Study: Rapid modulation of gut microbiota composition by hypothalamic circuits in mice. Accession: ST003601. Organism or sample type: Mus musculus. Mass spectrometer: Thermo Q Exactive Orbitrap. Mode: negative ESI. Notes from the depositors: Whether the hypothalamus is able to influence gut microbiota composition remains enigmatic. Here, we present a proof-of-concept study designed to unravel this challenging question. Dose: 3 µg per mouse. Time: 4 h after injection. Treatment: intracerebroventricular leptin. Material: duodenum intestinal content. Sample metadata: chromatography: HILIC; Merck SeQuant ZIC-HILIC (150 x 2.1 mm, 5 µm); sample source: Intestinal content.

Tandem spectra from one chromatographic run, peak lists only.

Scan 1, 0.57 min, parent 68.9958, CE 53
(65.7421,100.0)

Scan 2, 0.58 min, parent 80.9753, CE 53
(75.1617,100.0);
(72.8007,95.4);
(68.2325,92.8);
(74.1094,88.3);
(60.4008,86.1);
(73.2038,86.1);
(62.6393,81.2)

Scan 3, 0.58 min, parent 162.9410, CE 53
(61.9884,100.0);
(130.2547,4.0);
(137.2091,3.8);
(96.1949,3.8);
(107.6697,3.7);
(75.3299,3.3);
(69.2100,3.3);
(58.5833,3.3);
(71.5416,3.3)

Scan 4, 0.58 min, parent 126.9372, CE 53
(82.9465,100.0);
(91.9900,10.9);
(59.0141,9.0)

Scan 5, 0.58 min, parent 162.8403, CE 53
(61.9883,100.0);
(162.8407,34.2);
(91.9910,4.1);
(74.9820,3.4)

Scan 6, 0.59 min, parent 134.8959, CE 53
(134.8963,100.0);
(92.0261,94.0);
(99.9273,82.7);
(65.0148,53.2);
(91.9911,22.7);
(76.0083,20.6);
(92.0216,20.2);
(63.8850,19.6)

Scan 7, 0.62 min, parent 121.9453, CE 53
(61.9884,100.0);
(91.9907,4.2);
(57.9736,3.3);
(57.8967,3.2)

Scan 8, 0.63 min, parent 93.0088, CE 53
(93.0103,100.0);
(65.0146,71.4);
(64.0069,27.9);
(65.9988,27.8);
(60.9005,20.4)

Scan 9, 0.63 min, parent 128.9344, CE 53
(84.9437,100.0);
(61.7559,17.2);
(64.6790,16.5);
(60.6575,15.3);
(51.7879,14.3)

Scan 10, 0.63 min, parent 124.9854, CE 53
(61.9884,100.0);
(96.9611,15.7);
(52.0245,4.6);
(98.9220,4.5);
(53.9024,4.1)

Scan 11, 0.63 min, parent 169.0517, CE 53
(83.0147,100.0);
(169.0519,75.9);
(85.0303,67.9);
(100.9606,46.0);
(138.1660,44.8);
(76.0322,42.5);
(111.1429,42.3)

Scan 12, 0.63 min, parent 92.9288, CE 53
(65.0146,100.0);
(92.9291,61.9);
(64.0066,48.3)

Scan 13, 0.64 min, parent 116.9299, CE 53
(99.9269,100.0);
(116.9301,47.7);
(73.0299,41.1);
(91.9886,18.7);
(91.9946,11.2);
(57.0595,5.4)

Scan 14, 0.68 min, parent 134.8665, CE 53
(134.8669,100.0);
(99.9269,34.9);
(92.0263,28.6);
(65.0147,14.6);
(91.9922,9.7)

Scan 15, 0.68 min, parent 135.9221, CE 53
(61.9884,100.0);
(115.0637,18.5);
(80.7755,16.1);
(52.0971,16.0);
(90.2317,15.9);
(69.3101,14.7);
(53.8860,14.0)

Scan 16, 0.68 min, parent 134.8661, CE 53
(134.8669,100.0);
(99.9269,51.0);
(92.0265,49.5);
(65.0147,16.9);
(102.8723,9.8);
(66.0099,9.1);
(130.1093,8.6)

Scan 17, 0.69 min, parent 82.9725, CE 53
(75.2933,100.0);
(56.8623,97.7);
(58.4339,85.0)

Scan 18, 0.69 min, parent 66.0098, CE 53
(66.0098,100.0)

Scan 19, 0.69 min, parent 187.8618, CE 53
(61.9883,100.0);
(141.8695,67.1);
(91.9918,55.8);
(159.8811,27.7);
(187.8635,14.2)

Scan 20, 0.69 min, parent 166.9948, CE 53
(68.9960,100.0);
(108.0166,25.0);
(107.9562,25.0);
(101.9388,21.2)

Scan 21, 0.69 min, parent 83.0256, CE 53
(83.0257,100.0);
(66.6044,12.4);
(55.9008,12.3);
(76.3238,11.6);
(60.8109,11.6);
(55.9106,11.1);
(60.2583,10.1)

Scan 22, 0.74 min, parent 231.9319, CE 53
(91.9913,100.0);
(99.9270,60.7);
(187.9545,37.0);
(99.0869,31.4);
(60.0762,29.0);
(62.0699,27.2)

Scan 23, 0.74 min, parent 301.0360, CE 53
(96.9774,100.0);
(78.9660,90.9);
(134.9935,61.2);
(209.0099,57.9);
(229.0158,57.3);
(301.0359,55.1);
(108.9941,37.5);
(130.9819,34.2);
(76.9705,32.7);
(62.9709,29.1);
(150.9884,28.6);
(91.9916,23.1);
(106.9984,20.4);
(94.9814,16.9)

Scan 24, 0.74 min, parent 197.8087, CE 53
(162.8411,100.0);
(160.8437,35.4);
(91.9925,24.9);
(59.0902,22.2)

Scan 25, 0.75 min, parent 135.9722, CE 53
(61.9885,100.0);
(91.9919,82.6);
(135.9723,56.9);
(85.0535,46.3);
(87.0307,41.2)

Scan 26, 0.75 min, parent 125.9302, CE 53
(125.9301,100.0);
(91.9909,77.2);
(88.5654,65.4);
(80.7150,62.3);
(94.6746,58.8);
(51.0468,55.4)

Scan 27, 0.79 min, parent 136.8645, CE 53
(136.8644,100.0);
(91.9907,44.1);
(130.0723,28.8);
(112.8655,27.3)

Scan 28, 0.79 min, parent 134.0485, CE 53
(91.9899,100.0);
(134.0490,72.5);
(107.0375,66.8);
(75.9175,37.4);
(124.1067,35.6)

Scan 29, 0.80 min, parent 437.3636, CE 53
(437.3641,100.0);
(91.9908,95.8);
(96.9612,34.5);
(328.0159,19.8);
(400.1816,19.5);
(97.9693,19.1);
(57.9363,15.9);
(58.9544,13.7)

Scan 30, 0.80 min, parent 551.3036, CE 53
(96.9612,100.0);
(79.9579,19.4);
(551.3035,9.8);
(91.9904,6.2)

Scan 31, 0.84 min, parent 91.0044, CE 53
(72.7458,100.0);
(51.1924,80.5);
(72.5517,79.6)

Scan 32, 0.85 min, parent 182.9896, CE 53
(68.9959,100.0);
(112.9871,24.7)

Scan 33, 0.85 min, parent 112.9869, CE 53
(68.9959,100.0);
(112.9871,3.0)

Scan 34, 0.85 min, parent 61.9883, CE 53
(61.9883,100.0)

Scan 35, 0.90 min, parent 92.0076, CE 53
(82.5366,100.0);
(70.9915,89.6);
(50.8883,85.8);
(67.4910,83.1)

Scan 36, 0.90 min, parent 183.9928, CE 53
(91.9898,100.0);
(69.9995,59.5);
(172.1332,44.8);
(141.9727,43.0);
(99.1278,40.9)

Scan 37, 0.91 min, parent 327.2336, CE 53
(327.2332,100.0);
(283.2442,35.8);
(91.9919,34.5);
(119.0517,29.1);
(185.0091,21.9);
(59.0139,21.2);
(81.9539,16.0);
(281.2858,12.9);
(89.9494,11.1);
(304.3229,10.7);
(229.1988,10.1);
(287.0508,10.1)

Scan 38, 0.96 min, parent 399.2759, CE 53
(79.9579,100.0);
(91.9894,31.0);
(324.7803,17.3);
(162.1955,13.7);
(71.0861,13.4);
(53.9427,9.6)

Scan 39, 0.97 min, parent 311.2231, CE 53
(183.0132,100.0);
(119.0517,64.1);
(79.9578,45.9);
(311.2223,12.3);
(184.0215,7.8);
(197.0288,7.5);
(91.9929,6.3);
(133.0675,5.4)

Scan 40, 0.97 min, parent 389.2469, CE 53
(79.9578,100.0);
(80.9657,40.4);
(63.9625,24.0)

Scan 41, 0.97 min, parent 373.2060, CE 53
(79.9578,100.0);
(373.2068,8.5)

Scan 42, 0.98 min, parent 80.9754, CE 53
(74.2881,100.0);
(55.5244,82.2);
(51.2036,76.8)

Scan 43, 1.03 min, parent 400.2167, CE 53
(79.9578,100.0);
(124.0087,59.2);
(400.2174,16.7);
(80.9658,4.2)

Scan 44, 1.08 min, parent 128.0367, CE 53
(128.0367,100.0);
(91.9938,82.4);
(91.9878,41.5);
(97.0366,35.5);
(88.8810,30.6)

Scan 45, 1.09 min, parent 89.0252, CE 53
(89.0251,100.0);
(61.1769,6.3);
(51.1904,6.3);
(67.1938,6.1)

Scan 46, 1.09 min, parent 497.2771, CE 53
(79.9578,100.0);
(497.2770,76.6);
(91.9886,13.6);
(80.9658,13.3);
(106.9823,9.3);
(91.9948,8.5);
(124.0090,7.7);
(211.7580,5.5);
(69.8905,3.9);
(70.0283,3.6);
(54.9193,3.3)

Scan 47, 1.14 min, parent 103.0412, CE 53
(59.0138,100.0);
(103.0411,20.1);
(91.9921,5.9);
(61.9883,5.8);
(73.0299,5.7)

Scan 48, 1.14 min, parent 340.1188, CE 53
(61.9884,100.0);
(91.9928,10.0);
(78.3897,5.0);
(71.8897,4.2);
(51.6053,3.5)

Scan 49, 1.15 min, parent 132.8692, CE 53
(132.8692,100.0);
(113.4302,20.8);
(80.3671,17.4);
(99.2150,16.9);
(53.9834,16.8)

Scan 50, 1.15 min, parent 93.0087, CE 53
(65.7259,100.0);
(77.8454,99.0)

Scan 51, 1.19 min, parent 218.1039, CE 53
(71.0507,100.0);
(91.9913,97.0);
(88.0415,41.3);
(73.9750,32.7)

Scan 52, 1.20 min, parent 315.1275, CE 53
(95.9533,100.0);
(79.9577,85.2);
(96.9611,60.4);
(91.9927,26.1);
(315.1281,25.0);
(148.0540,20.0);
(117.9626,15.2);
(171.9515,14.7)

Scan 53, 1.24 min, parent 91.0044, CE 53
(54.3843,100.0);
(66.6580,88.0)

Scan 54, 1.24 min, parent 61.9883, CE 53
(61.9883,100.0)

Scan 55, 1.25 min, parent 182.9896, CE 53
(68.9959,100.0);
(112.9872,30.0)

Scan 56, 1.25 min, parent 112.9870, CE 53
(68.9959,100.0);
(112.9874,4.0)

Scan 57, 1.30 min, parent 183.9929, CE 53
(68.9959,100.0);
(69.9992,48.5);
(113.9905,24.2);
(112.9869,10.1)

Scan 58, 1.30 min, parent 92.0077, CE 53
(87.0646,100.0);
(87.9053,80.4);
(71.0529,78.3);
(86.9019,75.3)

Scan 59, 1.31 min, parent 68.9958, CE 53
(69.0096,100.0)

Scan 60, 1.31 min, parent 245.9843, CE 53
(61.9884,100.0);
(91.9932,6.4)
